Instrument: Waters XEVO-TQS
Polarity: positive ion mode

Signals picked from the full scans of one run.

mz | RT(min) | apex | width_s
253.133 | 8.28 | 3.3e7 | 178
233.544 | 8.28 | 1.9e7 | 92
622.298 | 8.32 | 2.2e7 | 189
117.985 | 8.32 | 1.9e7 | 126
666.336 | 8.32 | 1.8e7 | 121
621.786 | 8.32 | 1.7e7 | 104
534.157 | 8.34 | 2.3e7 | 245
622.490 | 8.34 | 1.7e7 | 62
179.190 | 8.36 | 3.7e7 | 115
233.736 | 8.36 | 2.2e7 | 101
233.864 | 8.36 | 2.2e7 | 103
534.477 | 8.36 | 1.7e7 | 83
250.573 | 8.37 | 3.5e7 | 172
118.241 | 8.37 | 2.0e7 | 106
149.868 | 8.37 | 1.9e7 | 57
233.928 | 8.39 | 2.4e7 | 105
578.132 | 8.39 | 2.2e7 | 246
118.049 | 8.39 | 2.1e7 | 109
490.053 | 8.39 | 1.9e7 | 161
578.260 | 8.41 | 2.3e7 | 237
235.784 | 8.41 | 2.1e7 | 96
622.362 | 8.41 | 2.0e7 | 147
578.516 | 8.41 | 1.7e7 | 99
578.068 | 8.43 | 2.2e7 | 233
577.876 | 8.43 | 2.1e7 | 166
577.940 | 8.43 | 2.1e7 | 239
235.848 | 8.43 | 2.0e7 | 94
490.181 | 8.43 | 1.9e7 | 173
490.117 | 8.43 | 1.9e7 | 164
117.921 | 8.43 | 1.8e7 | 109
578.452 | 8.43 | 1.8e7 | 117
233.800 | 8.45 | 2.1e7 | 105
233.608 | 8.45 | 2.0e7 | 103
235.720 | 8.47 | 2.1e7 | 99
235.912 | 8.47 | 2.0e7 | 96
577.748 | 8.47 | 1.7e7 | 127
145.131 | 8.47 | 1.7e7 | 118
162.033 | 8.48 | 2.4e7 | 269
666.016 | 8.48 | 1.8e7 | 126
622.106 | 8.50 | 2.3e7 | 211
666.272 | 8.54 | 1.8e7 | 120
534.093 | 8.56 | 2.2e7 | 241
149.996 | 8.56 | 1.8e7 | 71
149.932 | 8.56 | 1.8e7 | 72
235.656 | 8.57 | 1.9e7 | 87
489.925 | 8.57 | 1.7e7 | 119
621.914 | 8.59 | 2.0e7 | 139
534.349 | 8.63 | 2.3e7 | 252
534.221 | 8.63 | 2.2e7 | 248
118.113 | 8.63 | 2.1e7 | 127
533.837 | 8.65 | 1.9e7 | 162
578.388 | 8.67 | 2.1e7 | 191
577.812 | 8.67 | 1.8e7 | 140
178.742 | 8.68 | 3.1e7 | 110
234.056 | 8.68 | 2.0e7 | 103
150.253 | 8.68 | 1.7e7 | 83
150.125 | 8.70 | 1.8e7 | 83
149.804 | 8.72 | 1.7e7 | 46
178.934 | 8.79 | 3.8e7 | 115
179.318 | 8.79 | 2.6e7 | 93
578.196 | 8.79 | 2.2e7 | 246
181.175 | 8.79 | 2.0e7 | 78
178.998 | 8.81 | 4.1e7 | 110
178.614 | 8.81 | 2.5e7 | 93
490.245 | 8.85 | 2.0e7 | 142
666.144 | 8.85 | 1.9e7 | 128
622.042 | 8.87 | 2.0e7 | 231
534.029 | 8.88 | 2.2e7 | 249
489.861 | 8.88 | 1.7e7 | 142
490.309 | 8.92 | 1.8e7 | 163
533.773 | 8.96 | 1.9e7 | 141
578.004 | 8.99 | 2.1e7 | 223
578.324 | 9.03 | 2.2e7 | 220
252.749 | 9.08 | 3.8e7 | 184
324.897 | 9.08 | 2.2e7 | 108
324.385 | 9.08 | 1.7e7 | 12
236.104 | 9.08 | 1.7e7 | 95
235.592 | 9.08 | 1.7e7 | 76
250.509 | 9.10 | 3.1e7 | 176
252.557 | 9.10 | 2.9e7 | 190
324.705 | 9.12 | 2.1e7 | 110
341.541 | 9.16 | 3.1e7 | 51
750.954 | 9.16 | 1.8e7 | 22
324.961 | 9.18 | 2.0e7 | 101
322.592 | 9.18 | 1.7e7 | 86
250.957 | 9.19 | 4.2e7 | 193
252.813 | 9.19 | 3.9e7 | 180
253.005 | 9.19 | 3.6e7 | 190
341.477 | 9.19 | 2.8e7 | 194
610.713 | 9.19 | 2.2e7 | 17
324.449 | 9.19 | 1.9e7 | 96
611.609 | 9.19 | 1.8e7 | 8
388.464 | 9.19 | 1.8e7 | 20
325.025 | 9.19 | 1.6e7 | 103
251.021 | 9.21 | 4.1e7 | 184
250.829 | 9.21 | 4.0e7 | 201
251.085 | 9.21 | 3.8e7 | 186
252.493 | 9.21 | 2.8e7 | 182
611.097 | 9.21 | 2.3e7 | 12
362.666 | 9.21 | 1.9e7 | 45
